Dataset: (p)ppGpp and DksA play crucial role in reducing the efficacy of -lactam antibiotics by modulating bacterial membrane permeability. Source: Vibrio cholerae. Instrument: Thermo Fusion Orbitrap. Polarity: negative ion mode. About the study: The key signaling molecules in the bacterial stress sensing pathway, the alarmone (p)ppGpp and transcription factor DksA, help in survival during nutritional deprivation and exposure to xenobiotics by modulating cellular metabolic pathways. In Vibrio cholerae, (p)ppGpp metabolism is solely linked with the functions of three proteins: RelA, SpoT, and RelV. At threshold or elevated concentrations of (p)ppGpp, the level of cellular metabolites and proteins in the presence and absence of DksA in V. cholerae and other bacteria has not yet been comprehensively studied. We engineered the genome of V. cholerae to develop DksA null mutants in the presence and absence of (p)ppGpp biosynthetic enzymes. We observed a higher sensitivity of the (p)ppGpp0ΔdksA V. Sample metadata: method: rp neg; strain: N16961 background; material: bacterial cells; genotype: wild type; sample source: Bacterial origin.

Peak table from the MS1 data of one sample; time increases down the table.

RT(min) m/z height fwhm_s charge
2.44 209.949 5.8e3 120 -
2.44 134.988 5.1e3 180 -
2.44 211.914 4.3e3 73 -
2.44 217.850 3.8e3 21 -
2.44 369.844 3.7e3 11 -
2.44 342.987 3.5e3 11 -
2.44 433.837 3.3e3 21 -
2.44 106.944 3.1e3 14 -
2.47 248.054 2.4e4 12 -
2.47 346.056 1.9e4 32 -
2.47 135.902 1.6e4 101 -
2.47 136.863 1.4e4 37 -
2.47 116.921 4.1e3 30 -
2.47 301.918 3.8e3 14 -
2.47 455.973 3.5e3 7 -
2.47 377.956 3.4e3 11 -
2.47 209.927 3.4e3 21 -
2.47 104.928 2.3e3 11 -
2.50 311.050 1.8e4 14 -
2.50 387.985 1.2e4 12 -
2.50 251.017 8.4e3 23 -
2.50 196.885 4.2e3 9 -
2.50 146.934 3.9e3 73 -
2.50 501.912 3.8e3 18 -
2.50 110.025 3.3e3 23 -
2.50 156.067 2.6e3 11 -
2.53 275.010 2.3e4 11 -
2.53 276.018 1.4e4 9 -
2.53 278.018 6.7e3 7 -
2.53 201.906 6.6e3 184 -
2.53 257.955 3.4e3 35 -
2.53 152.925 3.4e3 37 -
2.53 228.905 3.0e3 16 -
2.53 336.891 3.0e3 25 -
2.56 350.858 4.9e3 41 -
2.56 369.924 3.9e3 11 -
2.56 533.174 3.0e3 11 -
2.56 163.913 2.8e3 14 -
2.59 141.056 1.0e4 37 -
2.59 185.046 7.2e3 19 -
2.59 122.894 6.2e3 99 -
2.59 240.903 5.4e3 97 -
2.59 209.935 4.6e3 48 -
2.59 190.018 4.4e3 12 -
2.59 246.864 3.3e3 30 -
2.59 140.035 2.8e3 11 -
2.62 90.992 1.6e4 25 -
2.62 138.907 4.5e3 104 -
2.62 168.887 3.6e3 25 -
2.62 197.852 3.0e3 18 -
2.62 257.919 3.0e3 30 -
2.62 410.813 2.7e3 14 -
2.65 307.856 2.3e4 101 -
2.65 112.999 2.2e4 212 -
2.65 146.961 1.1e4 7 -
2.65 160.893 3.6e3 42 -
2.65 246.965 3.5e3 35 -
2.65 155.071 3.3e3 18 -
2.65 338.859 3.2e3 9 -
2.65 199.098 3.2e3 27 -
2.68 209.834 1.8e4 99 -
2.68 193.012 1.5e4 16 -
2.68 127.870 1.2e4 97 -
2.68 256.893 9.0e3 69 -
2.68 263.956 4.4e3 32 -
2.68 324.943 4.1e3 19 -
2.68 177.845 3.8e3 25 -
2.68 284.838 3.0e3 18 -
2.68 700.078 2.6e3 27 -
2.71 91.014 1.4e4 18 -
2.71 229.083 5.4e3 14 -
2.71 391.888 4.5e3 27 -
2.71 247.885 3.7e3 16 -
2.71 136.894 2.8e3 21 -
2.71 190.859 2.6e3 14 -
2.74 90.993 1.8e4 16 -
2.74 370.998 6.7e3 7 -
2.74 232.945 3.6e3 23 -
2.74 118.932 3.2e3 19 -
2.74 104.928 2.7e3 18 -
2.77 275.010 3.6e4 9 -
2.77 276.018 2.2e4 11 -
2.77 321.015 1.9e4 9 -
2.77 88.988 1.3e4 96 -
2.77 389.003 9.7e3 7 -
2.77 209.067 7.3e3 14 -
2.77 278.018 6.8e3 7 -
2.77 456.990 5.3e3 7 -
2.77 172.098 3.1e3 14 -
2.77 437.849 2.9e3 34 -
2.80 342.997 8.3e3 9 -
2.80 343.867 4.1e3 27 -
2.80 173.118 3.7e3 32 -
2.80 257.919 3.2e3 25 -
2.82 114.990 5.2e3 60 -
2.82 261.813 3.8e3 48 -
2.82 138.860 3.4e3 37 -
2.82 105.936 2.9e3 28 -
2.85 192.929 3.3e4 28 -
2.85 134.866 2.2e4 126 -
2.85 174.023 7.6e3 14 -
2.85 283.913 5.1e3 133 -
2.85 305.861 3.7e3 21 -
2.85 233.947 3.5e3 41 -
2.85 74.025 3.0e3 25 -
2.85 330.899 3.0e3 7 -
2.88 289.104 4.3e3 14 -
2.88 242.010 4.0e3 9 -
2.88 224.827 3.5e3 19 -
2.88 182.919 3.3e3 14 -
2.88 122.033 2.7e3 14 -
2.88 156.030 2.3e3 14 -
2.91 134.865 2.8e4 129 -
2.91 209.927 3.6e3 12 -
2.91 231.944 3.3e3 18 -
2.94 303.914 3.3e4 104 1
2.94 76.012 7.0e3 127 -
2.94 94.995 3.0e3 41 -
2.94 391.899 2.0e3 12 -
2.97 103.040 3.1e4 12 -
2.97 257.078 2.4e4 16 -
2.97 353.896 1.8e4 101 -
2.97 201.038 1.4e4 11 -
2.97 218.028 6.9e3 7 -
2.97 288.073 6.2e3 34 -
2.97 196.944 5.4e3 32 -
2.97 558.065 4.0e3 11 -
2.97 127.002 3.0e3 28 -
2.97 301.918 2.7e3 21 -
3.00 162.982 2.7e4 11 -
3.00 118.992 1.4e4 11 -
3.00 90.995 1.0e4 35 -
3.00 224.909 8.1e3 147 -
3.00 263.890 7.8e3 7 -
3.00 205.035 7.8e3 14 -
3.00 251.864 4.8e3 12 -
3.00 244.885 3.8e3 35 -
3.00 255.922 3.7e3 14 -
3.00 192.959 3.3e3 19 -
3.00 186.929 3.3e3 90 -
3.00 385.868 2.9e3 14 -
3.00 296.948 2.5e3 55 -
3.00 368.890 2.4e3 16 -
3.03 252.997 1.6e4 11 -
3.03 261.893 1.3e4 7 -
3.03 136.863 1.2e4 16 -
3.03 215.887 9.8e3 11 -
3.03 143.035 8.8e3 374 -
3.03 281.950 6.7e3 9 -
3.03 225.916 6.6e3 7 -
3.03 162.042 6.6e3 9 -
3.03 217.884 5.4e3 9 -
3.03 258.819 4.5e3 21 -
3.03 171.103 3.8e3 37 -
3.03 201.113 3.0e3 60 -
3.03 228.963 3.0e3 23 -
3.03 216.870 3.0e3 11 -
3.03 116.921 3.0e3 32 -
3.06 633.127 1.7e4 12 1
3.06 433.837 3.4e3 39 -
3.06 190.888 3.4e3 12 -
3.09 90.993 1.3e4 7 -
3.09 184.916 6.9e3 131 -
3.09 655.109 6.8e3 25 -
3.09 263.071 5.8e3 7 -
3.09 664.057 5.2e3 7 -
3.09 324.846 4.6e3 92 -
3.09 179.035 2.4e3 28 -
3.12 134.047 3.5e4 16 -
3.12 229.874 2.6e4 175 -
3.12 228.051 2.1e4 12 -
3.12 268.044 1.1e4 12 -
3.12 328.904 9.7e3 55 -
3.12 217.850 4.6e3 39 -
3.12 159.894 3.5e3 32 -
3.12 250.884 2.5e3 16 -
3.15 218.067 1.4e4 12 -
3.15 292.909 8.4e3 18 -
3.15 208.932 6.0e3 140 -
3.15 530.866 4.0e3 19 -
3.15 192.933 3.4e3 90 -
3.15 159.986 3.0e3 7 -
3.15 139.003 2.8e3 14 -
3.15 240.929 2.6e3 11 -
3.18 218.049 8.1e3 11 -
3.18 213.873 5.1e3 120 -
3.18 136.894 4.9e3 18 -
3.18 257.919 4.4e3 19 -
3.18 176.960 4.0e3 34 -
3.18 484.834 3.0e3 14 -
3.21 277.877 9.4e3 96 -
3.21 223.963 6.1e3 99 -
3.21 343.867 5.6e3 39 -
3.21 232.935 5.0e3 310 -
3.21 246.965 4.0e3 14 -
3.21 337.044 3.5e3 14 -
3.21 327.877 2.8e3 23 -
3.21 140.035 2.5e3 27 -
3.24 134.047 3.5e4 14 -
3.24 91.014 1.5e4 25 -
3.24 144.943 8.3e3 161 -
3.24 295.905 6.1e3 53 -
3.24 297.827 6.0e3 150 -
3.24 223.902 5.1e3 81 -
3.24 90.774 4.9e3 28 -
3.24 300.902 3.9e3 60 -
3.24 118.932 3.7e3 16 -
3.24 125.024 3.3e3 30 -
3.24 105.936 2.7e3 7 -
3.27 371.901 2.6e4 99 -
3.27 148.061 6.4e3 11 -
3.27 324.943 4.9e3 23 -
3.27 365.849 4.8e3 27 -
3.27 147.939 4.1e3 42 -
3.27 414.789 3.0e3 23 -
3.27 269.907 2.5e3 14 -
3.30 221.843 3.1e4 103 -
3.30 520.911 3.4e3 14 -
3.30 226.995 3.4e3 41 -
3.30 322.887 2.7e3 14 -
3.30 304.909 2.4e3 9 -
3.33 488.829 6.1e3 71 -
3.33 297.901 5.7e3 55 -
3.33 403.879 4.9e3 94 -
3.33 391.888 3.6e3 69 -
3.33 163.839 3.1e3 34 -
3.33 247.885 2.9e3 14 -
3.33 138.860 2.9e3 19 -
3.36 439.889 7.9e3 71 -
3.36 421.884 7.0e3 65 -
3.36 168.949 6.5e3 35 -
3.36 392.869 5.6e3 57 -
3.36 302.899 5.6e3 103 -
3.36 452.923 5.1e3 64 -
3.36 258.819 4.7e3 34 -
3.36 292.870 3.5e3 21 -
3.36 250.921 3.4e3 28 -
3.36 141.019 3.3e3 21 -
3.36 95.025 3.3e3 57 -
3.36 472.834 2.7e3 12 -
3.36 222.842 2.5e3 12 -
3.39 220.845 4.3e3 51 -
3.39 363.893 4.2e3 18 -
3.39 88.012 4.1e3 99 -
3.39 456.862 3.9e3 46 -
3.39 456.879 3.8e3 11 -
3.39 159.887 3.2e3 34 -
3.39 158.046 2.5e3 12 -
3.39 118.932 2.3e3 14 -
3.41 90.992 1.2e4 12 -
3.41 324.881 5.2e3 96 -
3.41 157.863 4.2e3 81 -
3.41 234.856 4.0e3 32 -
3.41 177.845 3.0e3 16 -
3.41 208.977 2.7e3 19 -
3.44 134.047 3.4e4 16 -
3.44 102.949 1.6e4 352 -
3.44 136.910 1.2e4 97 -
3.44 142.996 1.1e4 78 -
3.44 91.235 8.4e3 16 -
3.44 203.844 4.5e3 44 -
3.44 173.118 4.2e3 27 -
3.44 263.856 4.0e3 94 -
3.44 92.010 2.9e3 30 -
3.44 369.861 2.9e3 25 -
3.44 387.876 2.8e3 12 -
3.47 136.863 1.3e4 50 -
3.47 199.887 7.9e3 101 -
3.47 311.100 7.9e3 27 -
3.47 164.947 7.6e3 81 -
3.47 257.078 7.3e3 9 -
3.47 388.891 7.0e3 37 -
3.47 136.894 3.3e3 18 -
3.47 127.001 3.3e3 57 -
3.47 179.035 2.9e3 12 -
3.50 90.995 1.2e4 28 -
3.50 265.951 8.9e3 53 -
3.50 325.901 6.7e3 92 -
3.50 213.004 6.3e3 14 -
3.50 332.147 5.4e3 7 -
3.50 201.802 4.1e3 39 -
3.50 216.937 3.9e3 44 -
3.50 410.812 3.8e3 16 -
3.50 359.871 3.8e3 25 -
3.50 657.133 3.2e3 18 -
3.50 123.020 3.2e3 42 -
3.50 304.914 3.0e3 23 -
3.50 301.918 2.8e3 11 -
3.53 90.993 1.7e4 42 -
3.53 350.072 1.3e4 7 -
3.53 345.080 9.2e3 7 -
3.53 388.874 5.5e3 90 -
3.53 307.896 5.1e3 157 -
3.53 257.959 3.2e3 18 -
3.53 179.903 3.2e3 14 -
3.53 511.793 3.2e3 27 -
3.53 401.853 3.0e3 12 -
3.53 199.098 3.0e3 23 -
3.56 357.873 3.5e3 41 -
3.56 172.958 3.3e3 16 -
3.56 268.848 2.9e3 19 -
3.56 304.909 2.9e3 11 -
3.59 188.056 2.9e4 9 -
3.59 129.056 2.4e4 248 -
3.59 170.046 2.3e4 7 -
3.59 316.948 1.8e4 97 -
3.59 679.099 1.1e4 48 -
3.59 259.934 9.3e3 81 -
3.59 161.850 8.4e3 101 -
3.59 137.899 5.7e3 175 -
3.59 443.831 5.3e3 57 -
3.59 182.900 4.1e3 27 -
3.59 257.919 3.8e3 18 -
3.59 469.913 3.7e3 9 -
3.59 208.937 3.1e3 25 -
3.59 228.963 2.9e3 16 -
3.62 159.030 1.8e4 12 -
3.62 98.025 7.9e3 459 -
3.62 336.859 4.1e3 51 -
3.65 223.840 7.3e3 19 -
3.65 700.078 7.0e3 30 -
3.65 248.887 6.4e3 96 -
3.65 460.856 4.7e3 78 -
3.65 370.886 4.7e3 64 -
3.65 124.040 4.7e3 163 -
3.65 231.944 4.4e3 46 -
3.65 169.834 4.2e3 14 -
3.65 401.926 4.1e3 62 -
3.65 282.841 3.9e3 21 -
3.65 374.907 3.5e3 39 -
3.65 112.004 3.2e3 19 -
3.65 217.850 3.2e3 18 -
3.65 330.899 3.1e3 44 -
3.65 125.024 3.1e3 11 -
3.65 291.884 2.4e3 14 -
3.68 195.968 7.5e3 149 -
3.68 462.879 5.6e3 46 -
3.68 395.909 4.3e3 60 -
3.68 680.101 4.1e3 35 -
3.68 325.906 2.8e3 19 -
3.68 190.859 2.7e3 9 -
3.71 161.876 5.9e3 170 -
3.71 327.921 5.7e3 94 -
3.71 361.872 5.2e3 92 -
3.71 188.861 5.2e3 81 -
3.71 263.956 4.8e3 50 -
3.71 266.851 4.7e3 57 -
3.71 255.922 4.2e3 39 -
3.71 159.007 3.9e3 19 -
3.71 240.929 3.8e3 30 -
3.71 197.852 3.7e3 37 -
3.74 119.947 3.6e4 25 -
3.74 289.973 2.9e4 5 -
3.74 91.014 1.9e4 35 -
3.74 195.855 4.4e3 11 -
3.74 244.986 4.0e3 127 -
3.74 220.845 3.5e3 16 -
3.74 163.839 3.3e3 16 -
3.74 147.939 3.2e3 14 -
3.74 90.952 2.6e3 11 -
3.77 127.040 3.3e4 9 -
3.77 207.919 2.4e4 101 -
3.77 259.130 2.3e4 7 -
3.77 197.890 2.3e4 99 -
3.77 307.891 1.4e4 99 -
3.77 90.995 1.1e4 14 -
3.77 185.866 1.0e4 80 -
3.77 141.868 1.0e4 83 -
3.77 163.929 8.1e3 101 -
3.77 99.045 7.2e3 152 -
3.77 264.935 5.1e3 25 -
3.77 271.010 4.4e3 11 -
3.77 190.888 4.0e3 23 -
3.77 146.932 3.4e3 16 -
3.77 172.832 3.0e3 9 -
3.80 689.088 1.1e4 37 -
3.80 126.881 1.0e4 62 -
3.80 306.919 7.1e3 37 -
3.80 178.087 6.5e3 34 -
3.80 269.845 6.4e3 97 -
3.80 551.082 6.3e3 27 -
3.80 238.109 5.3e3 39 -
3.80 117.936 3.6e3 18 -
3.80 126.019 3.5e3 12 -
3.80 158.046 2.8e3 11 -
3.83 183.027 2.9e4 9 -
3.83 411.012 1.6e4 5 -
3.83 200.018 1.2e4 7 -
3.83 146.961 1.2e4 62 -
3.83 170.944 7.4e3 48 -
3.83 185.046 5.4e3 18 -
3.83 179.035 4.7e3 23 -
3.83 446.906 4.4e3 23 -
3.83 514.894 3.9e3 18 -
3.86 525.128 2.9e4 23 -
3.86 90.993 1.6e4 16 -
3.86 186.077 4.6e3 12 -
3.86 141.019 3.1e3 11 -
3.89 232.044 1.8e4 5 -
3.89 387.115 5.0e3 44 -
